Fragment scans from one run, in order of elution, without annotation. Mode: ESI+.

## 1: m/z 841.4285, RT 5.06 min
839.337 56
839.320 58
821.469 56
782.815 44
782.359 48
781.323 84
700.332 68
639.312 46
625.396 52
601.261 72
576.764 46
542.338 48
542.236 56
541.239 100
498.218 50
461.109 48
417.176 48
410.229 44
401.234 48
399.217 56
397.143 46
279.172 52
247.994 52
247.037 46
241.138 44
203.110 46
169.101 48
159.082 42
155.084 42
141.073 44
133.065 44
129.066 72
127.048 50
117.073 50
109.103 50
109.029 58

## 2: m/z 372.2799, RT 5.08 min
360.184 5
357.219 16
356.213 100
355.280 5
352.661 5
341.182 16
340.181 19
336.263 4
329.195 5
328.197 7
327.179 10
312.162 4
297.135 4
294.200 4
292.049 6
284.146 4
274.045 4
271.140 5
270.121 7
268.115 5
256.112 5
254.244 10
252.157 6
251.158 7
235.122 5
233.150 5
223.151 5
199.136 4
175.117 4
167.143 4
157.092 5
155.140 5
155.110 5
142.117 5
129.068 4
111.117 5

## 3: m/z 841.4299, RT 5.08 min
839.433 100
839.313 67
791.349 48
740.731 48
636.397 85
602.263 56
601.263 73
584.285 48
509.267 50
499.368 46
490.747 60
435.202 46
357.133 58
324.165 46
319.187 69
310.814 52
306.156 48
301.129 48
281.181 46
280.181 48
245.137 73
227.052 46
221.130 63
219.117 46
194.101 69
193.106 46
183.116 73
180.091 71
160.119 50
159.120 50
153.087 46
145.110 67
143.087 75
143.064 54
136.990 44
129.102 46

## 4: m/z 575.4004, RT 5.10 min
558.334 21
557.333 73
555.359 6
540.320 8
539.321 44
537.345 6
455.262 6
417.238 5
416.234 13
415.232 54
400.242 5
399.237 6
397.220 11
389.245 7
388.240 23
387.237 100
370.231 15
369.226 45
366.143 7
365.135 15
339.109 5
338.110 6
337.105 32
313.198 6
262.116 6
261.109 24
246.142 5
245.138 24
228.130 7
227.129 69
189.111 14
171.101 7
153.091 9
125.097 16
107.085 9
97.102 6

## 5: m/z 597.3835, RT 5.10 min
595.349 100
594.369 21
533.466 18
507.299 20
479.297 20
472.972 19
457.228 18
437.216 18
429.662 19
427.168 20
425.202 19
407.222 19
399.200 19
395.212 19
387.225 25
359.210 18
327.996 21
319.074 19
298.197 18
289.100 19
247.137 24
231.075 19
227.128 76
227.058 30
211.097 18
210.122 29
209.060 24
204.150 18
171.112 18
163.074 26
143.106 25
142.101 24
126.100 19
125.099 39
105.073 29
97.101 29

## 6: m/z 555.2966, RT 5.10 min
539.320 55
538.317 36
537.340 61
522.366 37
455.261 75
444.697 36
399.240 100
364.653 37
363.170 34
342.700 39
338.657 37
337.110 43
307.239 40
299.052 34
296.113 40
293.215 39
293.176 51
288.148 39
246.138 39
227.163 40
227.129 61
193.130 54
189.105 36
173.050 36
161.134 40
145.102 60
144.110 36
142.098 39
139.005 36
131.085 100
129.069 34
123.080 70
120.091 34
117.070 60
105.072 66
91.056 34

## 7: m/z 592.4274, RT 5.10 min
577.366 16
576.339 14
575.339 36
559.324 14
558.333 33
557.333 63
556.365 13
540.324 28
539.321 56
537.339 16
445.209 11
416.231 21
415.234 60
399.233 13
397.220 15
388.245 21
387.239 100
370.222 18
369.227 48
336.191 13
245.138 23
228.133 12
227.130 57
223.181 11
209.149 12
196.098 11
193.086 10
189.108 13
171.101 15
135.082 15
125.096 14
119.089 11
108.053 10
107.088 19
105.069 16
97.097 17

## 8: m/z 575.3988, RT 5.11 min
573.318 10
559.343 12
558.341 29
557.329 57
556.352 15
540.314 16
539.322 52
537.343 13
416.232 22
415.233 65
400.248 15
399.239 25
398.214 11
397.225 11
388.242 28
387.238 100
370.231 18
369.229 56
366.143 14
365.132 41
338.105 34
337.104 36
313.195 11
293.211 11
261.108 34
245.140 29
229.144 12
228.134 14
227.128 86
189.109 17
171.100 11
126.101 19
125.095 15
123.046 11
107.085 11
97.103 14

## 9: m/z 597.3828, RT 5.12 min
595.339 100
582.394 33
581.360 35
579.359 35
551.409 38
550.369 35
491.166 35
476.264 38
475.345 41
461.284 35
458.777 45
421.190 42
395.244 35
395.216 36
351.182 33
345.204 39
337.169 33
337.105 45
320.155 36
290.143 33
249.179 33
233.111 42
227.127 71
225.125 47
217.101 42
209.096 32
207.049 35
197.010 32
195.105 35
175.115 41
146.069 38
141.100 45
125.092 33
105.035 33
98.113 35
94.075 48

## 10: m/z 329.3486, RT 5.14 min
319.124 7
313.202 8
311.224 7
310.240 7
296.233 7
293.207 7
291.210 8
279.223 12
277.221 11
270.267 10
269.263 33
268.265 71
257.109 8
249.219 8
234.111 9
233.054 8
222.151 6
218.107 9
217.160 6
207.118 10
205.160 7
199.145 7
195.097 7
191.009 8
185.060 15
180.074 9
167.110 6
149.059 100
147.124 9
139.111 8
132.063 7
123.115 7
116.062 9
108.089 6
105.033 35
77.918 8

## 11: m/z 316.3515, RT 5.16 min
314.322 10
313.314 7
300.290 15
300.209 8
299.169 7
282.275 10
280.268 8
280.233 8
271.213 6
269.268 4
268.274 8
261.214 5
254.140 7
236.102 8
235.204 6
235.131 7
224.174 7
224.085 9
209.051 7
191.138 8
187.067 6
181.063 7
179.107 7
169.069 8
151.108 7
150.065 10
149.059 100
149.033 6
148.119 8
147.116 7
119.089 7
106.035 13
105.034 34

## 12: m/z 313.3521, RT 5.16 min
311.088 6
295.277 5
294.281 17
279.237 7
279.199 12
278.225 7
270.283 6
269.266 11
268.263 32
263.202 6
259.092 6
244.136 7
227.059 6
214.144 8
213.051 7
212.210 7
209.034 6
173.066 7
165.048 8
161.137 6
150.063 9
149.060 100
141.086 6
139.071 7
137.090 8
129.001 6
128.112 6
107.087 7
105.033 37
99.045 8
95.086 8

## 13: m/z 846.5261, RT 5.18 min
438.196 7
437.193 59
434.185 4
433.239 7
432.239 23
417.221 4
416.215 26
415.212 100
281.137 4
135.080 17
120.089 4
119.085 36

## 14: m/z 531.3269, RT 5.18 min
520.527 5
497.344 5
495.860 5
495.340 5
412.190 7
411.175 8
398.205 5
397.203 21
378.232 5
310.229 13
307.197 6
307.114 6
283.155 5
264.130 8
263.130 14
249.022 8
248.197 5
245.079 6
233.154 10
220.126 7
219.133 5
197.096 5
190.130 5
171.099 5
147.114 5
143.107 6
133.065 17
120.089 10
119.086 100
117.070 7
111.050 5
107.086 9
105.071 5
103.047 5
98.095 5
91.055 5

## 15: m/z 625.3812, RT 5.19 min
623.346 8
623.309 8
589.350 11
586.341 8
487.300 8
437.214 16
418.247 9
417.241 11
378.236 8
365.135 11
351.665 8
344.200 8
341.076 8
338.106 34
337.233 11
337.154 9
337.107 100
335.221 10
310.236 13
294.217 8
288.246 8
282.142 8
229.093 8
229.082 8
221.142 9
183.096 8
163.109 8
141.067 10
131.080 8
126.105 9
121.061 7
109.066 8
99.080 9
97.105 7
97.065 8
93.073 10

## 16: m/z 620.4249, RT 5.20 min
604.352 10
603.334 21
586.392 6
586.326 15
585.327 46
576.383 6
569.315 10
568.320 13
567.316 31
549.305 8
505.729 7
483.297 6
433.258 10
417.236 6
416.236 12
415.232 100
398.222 9
397.223 30
366.139 9
365.142 25
342.178 6
337.103 37
310.238 9
277.085 7
275.129 6
235.088 8
228.129 7
227.127 29
227.063 6
218.122 7
206.938 7
161.054 7
135.093 8
133.097 6
125.096 22
97.102 23

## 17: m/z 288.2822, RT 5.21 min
273.131 5
271.258 4
270.240 8
268.176 4
263.163 4
260.111 4
259.153 4
253.139 4
231.175 5
229.203 4
229.070 4
228.212 7
227.200 39
217.192 4
215.026 4
207.140 7
189.175 4
184.090 4
183.168 4
173.139 6
173.087 4
165.053 5
157.102 4
156.993 4
153.091 5
145.105 4
137.096 5
129.059 5
125.092 5
123.117 4
121.100 7
111.119 4
108.089 4
107.088 4
106.086 100
88.075 4

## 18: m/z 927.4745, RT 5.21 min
924.024 62
923.010 100
807.331 32
726.799 33
687.289 35
627.285 62
590.714 30
568.266 43
567.258 56
523.268 29
515.342 29
511.330 50
508.238 38
507.241 43
448.205 29
425.239 33
405.194 30
387.184 44
305.186 29
293.726 29
277.115 33
247.146 50
229.917 30
227.139 32
225.130 43
209.157 30
207.116 68
205.097 38
184.074 32
179.090 37
157.102 50
147.114 28
131.100 28
129.067 49
128.062 30
117.071 39

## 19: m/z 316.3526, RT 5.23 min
307.287 7
290.891 9
285.125 9
281.204 16
280.238 6
279.230 18
278.215 7
269.271 7
265.179 7
264.219 8
253.117 8
227.073 7
209.164 7
207.178 9
202.163 9
197.132 6
191.146 7
189.128 9
184.058 7
177.092 6
168.088 7
167.110 8
164.087 9
163.075 29
156.948 6
151.063 6
150.062 14
149.060 100
142.127 7
137.139 6
135.116 7
127.059 7
123.081 7
117.002 6
106.037 7
105.034 32

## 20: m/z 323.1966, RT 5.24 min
321.204 34
321.109 100
294.128 9
290.102 9
260.170 9
259.169 9
243.100 11
232.104 9
230.130 18
227.106 9
214.103 10
193.072 10
185.099 19
177.090 42
176.081 18
171.081 13
170.040 10
169.097 11
169.051 9
157.107 10
155.088 21
155.059 9
151.072 23
148.082 18
147.081 22
145.061 10
144.086 10
136.049 9
134.069 11
133.064 35
131.088 11
131.050 10
115.053 9
108.057 12
107.050 17
105.065 9

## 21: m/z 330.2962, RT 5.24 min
328.188 7
323.171 7
313.232 10
297.239 6
296.234 5
295.229 21
295.193 7
289.137 6
281.211 6
278.224 11
277.216 14
270.283 6
257.268 6
245.072 8
219.210 12
219.168 6
211.135 7
196.151 5
195.141 7
193.119 5
189.117 5
187.146 6
165.086 6
163.129 6
159.118 5
153.067 6
150.064 15
149.060 100
135.118 7
125.099 6
121.100 7
113.100 6
107.086 6
105.032 18
99.078 5
91.054 6

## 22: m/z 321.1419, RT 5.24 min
295.125 42
292.147 40
289.131 42
279.151 53
270.123 44
267.064 40
259.167 53
257.147 40
252.217 42
246.222 44
243.103 65
241.126 39
241.067 42
237.184 37
230.131 95
229.124 74
222.181 37
201.003 37
189.096 72
185.097 79
180.093 47
177.090 54
176.081 100
174.062 39
165.065 42
163.076 40
158.068 37
157.120 39
151.073 60
149.134 40
132.999 42
130.073 42
128.063 37
107.048 79
105.069 40
103.053 39

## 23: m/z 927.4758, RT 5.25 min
924.513 40
924.415 35
924.018 100
923.022 69
923.008 92
786.357 74
688.316 44
687.288 42
660.086 39
628.286 64
627.274 56
497.265 40
433.064 36
392.690 36
366.217 40
321.921 57
305.193 79
287.180 49
247.150 71
246.881 33
235.152 44
229.123 35
207.111 35
184.076 33
175.115 33
157.102 42
155.087 51
146.098 36
145.100 43
144.086 33
133.095 36
131.087 38
117.069 60
115.055 36
107.088 47
105.069 36

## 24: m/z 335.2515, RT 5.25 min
333.261 53
333.203 78
333.133 42
312.140 47
306.904 47
291.207 42
285.169 44
281.231 42
280.215 49
275.931 49
264.086 42
253.032 44
243.183 53
236.157 44
234.099 47
230.082 44
219.133 47
202.950 44
200.142 40
193.083 49
181.092 56
150.062 91
149.058 100
132.047 60
125.057 53
114.992 49
108.068 44
105.032 98

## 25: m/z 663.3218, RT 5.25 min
661.361 12
612.360 9
570.294 9
562.194 8
560.645 7
474.201 7
465.255 7
451.279 6
450.206 7
425.259 7
394.201 7
392.273 7
388.247 6
376.946 6
376.147 6
367.140 12
366.135 15
365.136 66
351.207 11
351.157 7
332.208 7
322.113 51
321.200 16
321.109 100
300.222 7
285.099 7
264.099 7
253.139 6
245.140 7
237.091 6
228.134 7
224.028 7
223.128 7
193.125 9
113.060 7
109.062 7

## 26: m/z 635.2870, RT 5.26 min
633.432 12
633.344 8
607.208 8
591.797 7
559.265 29
458.257 7
445.230 7
397.210 12
385.728 7
379.210 10
367.255 8
366.174 7
337.105 26
333.212 7
323.142 7
322.111 49
321.202 9
321.110 100
319.189 9
309.033 8
263.166 7
261.109 9
260.169 7
259.169 20
249.050 8
229.076 7
223.148 7
217.151 9
195.064 7
180.096 7
178.993 8
173.053 8
158.166 7
151.073 7
143.085 7
113.094 9

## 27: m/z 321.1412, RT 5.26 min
319.184 62
305.075 62
302.051 72
301.186 81
289.091 59
274.161 59
267.158 87
263.066 62
246.968 59
235.101 91
221.124 59
213.092 62
212.167 72
211.054 62
208.114 100
198.158 59
182.100 75
150.064 69
149.064 69
147.090 69
145.019 72
137.977 69
135.116 59
133.065 75
127.075 72
122.107 75
116.998 59
105.031 72
95.088 84

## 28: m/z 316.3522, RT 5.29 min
314.291 7
256.232 18
255.232 57
233.096 7
166.089 7
150.062 19
149.060 100
106.130 7
106.086 14
106.035 9
105.033 27
98.070 7

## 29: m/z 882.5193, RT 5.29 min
880.469 9
872.486 8
867.399 22
866.475 12
866.409 28
865.402 48
821.395 9
799.306 9
771.178 9
722.539 10
671.279 12
650.407 9
592.833 9
515.171 8
477.245 10
474.244 11
468.237 8
389.173 12
380.161 8
327.147 12
321.185 8
316.321 13
218.119 10
217.108 22
183.062 9
173.081 30
168.086 9
157.077 9
156.072 14
155.070 100
149.097 8
132.092 9
129.054 8
124.065 10
111.041 14
101.061 17

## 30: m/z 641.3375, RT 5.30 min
639.271 76
605.328 51
538.359 51
498.090 80
451.240 56
447.271 49
435.255 49
399.166 76
397.214 76
396.188 51
365.133 58
355.195 58
335.157 47
332.193 51
321.219 56
315.134 47
282.277 84
278.185 47
271.118 47
247.173 49
241.150 47
241.061 47
227.166 49
226.265 56
211.138 56
201.122 51
200.152 47
199.147 96
185.136 56
157.094 49
143.085 78
142.077 51
129.067 89
125.095 78
117.067 100
113.060 51

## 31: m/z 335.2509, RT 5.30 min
333.209 47
317.194 35
313.206 32
307.932 33
307.667 35
297.370 43
265.127 35
239.003 38
235.107 42
223.169 32
211.134 37
197.103 33
195.094 43
193.128 38
191.146 32
191.099 37
177.083 38
167.113 32
167.033 32
153.101 37
150.062 100
149.058 87
133.063 37
130.069 35
105.034 40

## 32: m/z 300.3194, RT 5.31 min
285.273 5
284.300 4
283.280 30
282.280 100
282.239 4
277.108 6
265.024 4
264.267 8
257.246 8
257.042 4
256.281 5
252.269 14
247.734 4
243.098 7
240.231 4
237.040 4
236.233 4
211.204 4
211.025 4
207.078 4
201.020 4
194.104 4
181.118 4
163.080 6
129.107 5
120.080 4
110.103 4
107.084 5

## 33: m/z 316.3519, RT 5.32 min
301.221 3
299.162 3
298.324 3
297.171 4
281.220 4
279.227 5
255.232 3
184.077 3
150.064 10
149.060 100
134.106 3
107.085 3
106.087 9
106.037 9
105.034 29

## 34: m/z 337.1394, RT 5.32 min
335.217 100
321.265 11
319.209 11
310.061 11
307.141 12
302.877 10
300.136 13
291.061 10
261.161 11
254.140 11
249.091 9
246.131 13
245.134 12
212.141 11
210.119 10
199.069 10
181.047 13
171.134 9
150.059 10
105.031 9

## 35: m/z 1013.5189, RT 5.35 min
872.408 70
839.892 50
774.321 54
713.307 54
700.425 60
693.696 52
655.313 76
653.298 78
626.610 46
610.348 54
593.270 94
580.232 46
472.047 52
449.233 48
429.971 46
408.206 56
369.162 50
365.143 50
332.214 54
327.000 48
300.081 46
281.104 54
232.122 46
223.145 50
209.131 100
203.149 54
202.076 50
199.102 46
192.096 50
185.098 46
173.126 46
169.107 92
157.100 76
155.085 48
147.085 50
105.071 92

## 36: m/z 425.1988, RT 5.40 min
423.679 40
423.238 60
423.171 46
413.736 38
409.110 54
407.363 29
407.242 54
389.262 44
387.292 37
371.236 37
371.083 31
365.189 37
347.227 29
334.107 62
309.197 38
293.215 40
293.032 40
292.025 42
291.034 37
289.175 38
282.215 38
247.102 37
238.048 46
235.067 37
233.084 40
205.123 52
158.076 40
149.060 100
105.028 44

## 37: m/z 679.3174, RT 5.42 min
367.145 3
366.140 27
365.136 100
338.110 12
337.105 35

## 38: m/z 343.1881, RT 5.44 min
341.314 5
340.654 3
340.250 3
320.201 4
305.221 6
304.149 4
295.190 4
284.005 3
265.218 4
265.179 3
261.039 3
255.206 3
249.100 4
234.141 3
227.161 3
227.128 3
226.209 3
193.081 3
191.187 3
183.113 3
164.078 15
163.076 100
158.892 3
153.128 4
149.059 4
121.065 3
109.062 4
107.040 4
106.037 7
105.065 3
105.033 43

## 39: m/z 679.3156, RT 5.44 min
677.426 5
677.377 4
551.699 3
427.217 3
366.141 31
365.189 4
365.135 100
361.226 8
339.244 3
339.111 3
338.106 12
337.105 52
251.136 3
235.125 3
163.073 3
124.089 3
114.100 3

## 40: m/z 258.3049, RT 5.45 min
256.201 17
256.080 17
241.185 18
240.262 32
225.187 25
216.062 20
215.061 19
211.059 17
209.152 19
207.135 18
198.192 39
197.194 17
190.114 18
189.114 17
172.110 17
171.102 51
164.076 19
163.074 100
159.120 21
142.098 21
135.080 14
117.093 18
115.058 18
105.031 22
95.086 29

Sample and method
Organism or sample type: Homo sapiens
Acquired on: maXis
Study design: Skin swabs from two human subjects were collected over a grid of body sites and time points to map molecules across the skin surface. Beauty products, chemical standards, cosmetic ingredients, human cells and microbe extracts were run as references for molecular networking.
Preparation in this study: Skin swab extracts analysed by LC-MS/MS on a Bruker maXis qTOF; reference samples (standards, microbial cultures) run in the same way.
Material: skin swab
Project: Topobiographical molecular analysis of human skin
